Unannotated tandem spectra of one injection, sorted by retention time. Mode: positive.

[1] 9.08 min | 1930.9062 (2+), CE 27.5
mz = 575.5066 ab = 14.3; mz = 597.4872 ab = 73.8; mz = 598.4901 ab = 23.0; mz = 621.4902 ab = 14.9; mz = 721.4809 ab = 62.9; mz = 722.4853 ab = 24.3; mz = 780.5540 ab = 100.0; mz = 781.5557 ab = 36.8; mz = 804.5450 ab = 12.7; mz = 806.5693 ab = 12.1

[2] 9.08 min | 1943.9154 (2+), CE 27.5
mz = 575.5063 ab = 20.5; mz = 597.4858 ab = 77.1; mz = 598.4918 ab = 39.3; mz = 647.5035 ab = 32.9; mz = 721.4794 ab = 71.9; mz = 722.4837 ab = 41.7; mz = 780.5540 ab = 100.0; mz = 781.5579 ab = 67.8; mz = 782.5583 ab = 20.0; mz = 830.5644 ab = 20.6

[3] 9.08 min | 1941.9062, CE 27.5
mz = 146.9816 ab = 37.2; mz = 184.0742 ab = 100.0; mz = 198.0892 ab = 35.0; mz = 502.3302 ab = 18.7; mz = 575.5070 ab = 23.1; mz = 597.4863 ab = 90.5; mz = 647.5110 ab = 20.0; mz = 721.4818 ab = 46.8; mz = 780.5552 ab = 50.9; mz = 830.5665 ab = 22.2

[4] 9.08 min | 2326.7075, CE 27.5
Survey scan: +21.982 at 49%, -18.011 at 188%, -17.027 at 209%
mz = 184.0739 ab = 100.0; mz = 185.0770 ab = 9.0

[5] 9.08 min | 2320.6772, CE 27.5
mz = 184.0740 ab = 100.0; mz = 198.0894 ab = 38.9; mz = 575.5041 ab = 26.8; mz = 597.4879 ab = 77.4; mz = 621.4872 ab = 25.9; mz = 721.4802 ab = 55.4; mz = 745.4823 ab = 17.4; mz = 780.5522 ab = 85.1; mz = 781.5521 ab = 21.1; mz = 2247.5496 ab = 17.7

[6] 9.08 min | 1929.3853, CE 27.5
mz = 146.9824 ab = 38.6; mz = 184.0740 ab = 46.5; mz = 198.0895 ab = 15.7; mz = 502.3324 ab = 23.3; mz = 575.5086 ab = 34.4; mz = 597.4883 ab = 100.0; mz = 598.4902 ab = 20.4; mz = 621.4897 ab = 30.6; mz = 721.4807 ab = 59.9; mz = 780.5530 ab = 54.9

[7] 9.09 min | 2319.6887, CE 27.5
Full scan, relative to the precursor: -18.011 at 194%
mz = 184.0741 ab = 100.0; mz = 198.0894 ab = 37.5; mz = 478.3307 ab = 32.1; mz = 502.3324 ab = 39.3; mz = 575.5093 ab = 33.1; mz = 597.4894 ab = 21.9; mz = 721.4828 ab = 34.0; mz = 780.5565 ab = 35.4; mz = 1156.8259 ab = 19.0; mz = 2098.0137 ab = 22.1

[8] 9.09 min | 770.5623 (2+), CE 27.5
mz = 184.0739 ab = 100.0

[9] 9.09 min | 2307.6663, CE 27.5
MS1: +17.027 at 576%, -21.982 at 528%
mz = 184.0739 ab = 100.0; mz = 198.0902 ab = 23.9; mz = 478.3296 ab = 18.5; mz = 502.3340 ab = 33.7; mz = 575.5110 ab = 22.7; mz = 597.4875 ab = 31.2; mz = 721.4807 ab = 15.6; mz = 780.5532 ab = 28.6; mz = 820.5142 ab = 13.2; mz = 2220.0835 ab = 14.9

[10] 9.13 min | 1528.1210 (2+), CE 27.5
mz = 478.3308 ab = 29.9; mz = 502.3309 ab = 67.4; mz = 575.5065 ab = 32.0; mz = 597.4881 ab = 80.4; mz = 598.4915 ab = 29.3; mz = 721.4806 ab = 63.9; mz = 758.5733 ab = 41.6; mz = 780.5529 ab = 100.0; mz = 781.5566 ab = 43.1; mz = 1528.1232 ab = 28.5

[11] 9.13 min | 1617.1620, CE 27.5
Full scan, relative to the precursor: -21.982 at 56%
mz = 184.0739 ab = 100.0; mz = 185.0771 ab = 6.2

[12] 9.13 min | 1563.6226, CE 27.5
mz = 146.9822 ab = 21.0; mz = 184.0739 ab = 100.0; mz = 575.5064 ab = 6.8; mz = 597.4871 ab = 32.1; mz = 598.4941 ab = 6.0; mz = 621.4877 ab = 7.5; mz = 623.5031 ab = 6.1; mz = 647.5058 ab = 7.5; mz = 721.4796 ab = 11.7; mz = 780.5568 ab = 13.8

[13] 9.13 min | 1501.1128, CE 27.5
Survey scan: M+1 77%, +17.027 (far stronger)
mz = 116.0741 ab = 4.8; mz = 125.0006 ab = 9.2; mz = 125.6924 ab = 4.2; mz = 184.0740 ab = 100.0; mz = 185.0781 ab = 8.2; mz = 502.3293 ab = 4.5; mz = 1149.6556 ab = 4.9

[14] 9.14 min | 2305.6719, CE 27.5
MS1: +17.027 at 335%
mz = 184.0739 ab = 62.1; mz = 198.0895 ab = 30.4; mz = 502.3326 ab = 30.3; mz = 575.5071 ab = 24.6; mz = 597.4890 ab = 100.0; mz = 598.4922 ab = 38.5; mz = 721.4787 ab = 75.5; mz = 722.4783 ab = 23.1; mz = 780.5494 ab = 74.1; mz = 781.5544 ab = 29.6

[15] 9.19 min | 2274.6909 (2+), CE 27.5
mz = 610.3579 ab = 5.2; mz = 758.5701 ab = 100.0; mz = 759.5756 ab = 21.6; mz = 778.7424 ab = 5.6; mz = 1516.1516 ab = 19.5; mz = 1517.1420 ab = 11.5; mz = 1595.6191 ab = 6.3; mz = 2410.7344 ab = 5.2; mz = 2542.4653 ab = 5.6; mz = 3593.8823 ab = 6.6

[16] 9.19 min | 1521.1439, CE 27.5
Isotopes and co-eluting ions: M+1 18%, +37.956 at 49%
mz = 184.0740 ab = 100.0; mz = 185.0776 ab = 27.6; mz = 186.0784 ab = 17.6

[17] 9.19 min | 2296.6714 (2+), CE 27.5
mz = 575.5050 ab = 11.6; mz = 597.4875 ab = 52.1; mz = 598.4905 ab = 11.8; mz = 721.4802 ab = 54.7; mz = 722.4831 ab = 11.7; mz = 772.5877 ab = 4.1; mz = 780.5540 ab = 100.0; mz = 781.5571 ab = 24.2; mz = 1538.1194 ab = 10.0; mz = 1539.1250 ab = 5.0

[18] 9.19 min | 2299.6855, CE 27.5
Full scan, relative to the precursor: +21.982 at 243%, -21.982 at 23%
mz = 184.0739 ab = 100.0; mz = 575.5046 ab = 17.2; mz = 597.4868 ab = 62.6; mz = 598.4918 ab = 41.1; mz = 599.4941 ab = 13.3; mz = 721.4810 ab = 36.5; mz = 722.4829 ab = 29.0; mz = 780.5538 ab = 40.9; mz = 781.5547 ab = 36.6; mz = 782.5618 ab = 15.1

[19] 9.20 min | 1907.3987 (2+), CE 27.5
mz = 502.3327 ab = 25.5; mz = 597.4883 ab = 67.0; mz = 598.4910 ab = 22.6; mz = 721.4835 ab = 47.3; mz = 722.4857 ab = 19.0; mz = 758.5751 ab = 54.8; mz = 759.5781 ab = 25.9; mz = 780.5538 ab = 100.0; mz = 781.5526 ab = 33.5; mz = 1528.1187 ab = 18.1

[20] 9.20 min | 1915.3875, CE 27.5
mz = 184.0739 ab = 100.0; mz = 198.0895 ab = 57.1; mz = 478.3319 ab = 66.2; mz = 502.3307 ab = 83.1; mz = 575.5003 ab = 31.3; mz = 777.5478 ab = 28.6; mz = 778.0486 ab = 26.9; mz = 796.5193 ab = 23.4; mz = 1156.8145 ab = 32.7; mz = 1157.3379 ab = 27.4

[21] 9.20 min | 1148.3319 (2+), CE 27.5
mz = 184.0733 ab = 100.0; mz = 320.7637 ab = 18.9; mz = 432.5945 ab = 18.7; mz = 463.4547 ab = 18.9; mz = 529.9794 ab = 19.2; mz = 597.4801 ab = 23.5; mz = 650.4467 ab = 22.0; mz = 778.3253 ab = 22.6; mz = 1974.3036 ab = 28.7; mz = 2139.9004 ab = 29.6

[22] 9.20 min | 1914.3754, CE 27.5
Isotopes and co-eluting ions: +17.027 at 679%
mz = 184.0739 ab = 100.0; mz = 198.0889 ab = 13.1; mz = 478.3304 ab = 18.8; mz = 502.3296 ab = 26.6; mz = 575.5044 ab = 7.9; mz = 649.4252 ab = 9.6; mz = 777.5408 ab = 16.6; mz = 778.0480 ab = 6.2; mz = 796.5248 ab = 8.1; mz = 1156.8209 ab = 6.4

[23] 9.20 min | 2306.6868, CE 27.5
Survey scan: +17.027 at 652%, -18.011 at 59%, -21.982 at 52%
mz = 184.0739 ab = 100.0; mz = 198.0890 ab = 27.5; mz = 478.3326 ab = 24.1; mz = 502.3318 ab = 22.2; mz = 575.5044 ab = 19.9; mz = 597.4849 ab = 58.5; mz = 598.4871 ab = 36.6; mz = 721.4815 ab = 38.8; mz = 780.5475 ab = 38.9; mz = 781.5620 ab = 18.0

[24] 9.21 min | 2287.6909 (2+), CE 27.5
mz = 597.4884 ab = 58.0; mz = 715.8553 ab = 13.7; mz = 721.4813 ab = 67.7; mz = 722.4817 ab = 26.8; mz = 758.5789 ab = 59.4; mz = 759.5721 ab = 26.3; mz = 780.5515 ab = 100.0; mz = 781.5532 ab = 28.7; mz = 1516.1293 ab = 19.4; mz = 4558.8452 ab = 18.9

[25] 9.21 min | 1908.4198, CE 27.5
mz = 146.9819 ab = 5.4; mz = 184.0739 ab = 100.0; mz = 198.0896 ab = 4.5; mz = 597.4905 ab = 10.7; mz = 721.4829 ab = 5.6; mz = 758.5720 ab = 8.3; mz = 780.5500 ab = 9.7

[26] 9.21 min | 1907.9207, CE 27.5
mz = 146.9815 ab = 7.9; mz = 184.0739 ab = 100.0; mz = 575.5070 ab = 6.1; mz = 597.4881 ab = 16.7; mz = 598.4919 ab = 7.0; mz = 721.4806 ab = 10.9; mz = 722.4894 ab = 5.4; mz = 758.5707 ab = 6.5; mz = 780.5555 ab = 9.1; mz = 781.5453 ab = 5.1

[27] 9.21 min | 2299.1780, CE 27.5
mz = 184.0740 ab = 78.3; mz = 575.5061 ab = 27.0; mz = 597.4875 ab = 100.0; mz = 598.4908 ab = 70.8; mz = 599.4940 ab = 20.0; mz = 721.4806 ab = 56.1; mz = 722.4826 ab = 42.2; mz = 780.5535 ab = 73.7; mz = 781.5585 ab = 58.8; mz = 782.5592 ab = 27.3

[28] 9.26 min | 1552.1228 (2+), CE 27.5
mz = 575.5062 ab = 22.0; mz = 597.4875 ab = 100.0; mz = 598.4907 ab = 36.0; mz = 623.5024 ab = 36.9; mz = 721.4809 ab = 73.0; mz = 722.4837 ab = 33.6; mz = 747.4955 ab = 24.0; mz = 780.5541 ab = 98.8; mz = 781.5569 ab = 45.5; mz = 806.5706 ab = 30.7

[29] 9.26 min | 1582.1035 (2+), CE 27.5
mz = 502.3320 ab = 73.9; mz = 504.3432 ab = 25.6; mz = 597.4861 ab = 70.5; mz = 623.5049 ab = 55.0; mz = 721.4861 ab = 37.2; mz = 748.4994 ab = 28.1; mz = 758.5732 ab = 100.0; mz = 780.5539 ab = 46.1; mz = 781.5658 ab = 31.4; mz = 806.5675 ab = 31.1

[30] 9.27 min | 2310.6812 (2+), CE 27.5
mz = 575.5030 ab = 11.7; mz = 597.4868 ab = 62.2; mz = 598.4887 ab = 24.5; mz = 623.4974 ab = 11.2; mz = 721.4809 ab = 57.5; mz = 722.4809 ab = 19.2; mz = 780.5542 ab = 100.0; mz = 781.5590 ab = 41.4; mz = 806.5693 ab = 22.3; mz = 807.5711 ab = 10.4

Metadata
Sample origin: Mus musculus
Mass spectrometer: Thermo Q Exactive Orbitrap
Treatment: dimethyl fumarate
Material: blood plasma
Medium: high-fat diet
This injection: sample source: Plasma
Data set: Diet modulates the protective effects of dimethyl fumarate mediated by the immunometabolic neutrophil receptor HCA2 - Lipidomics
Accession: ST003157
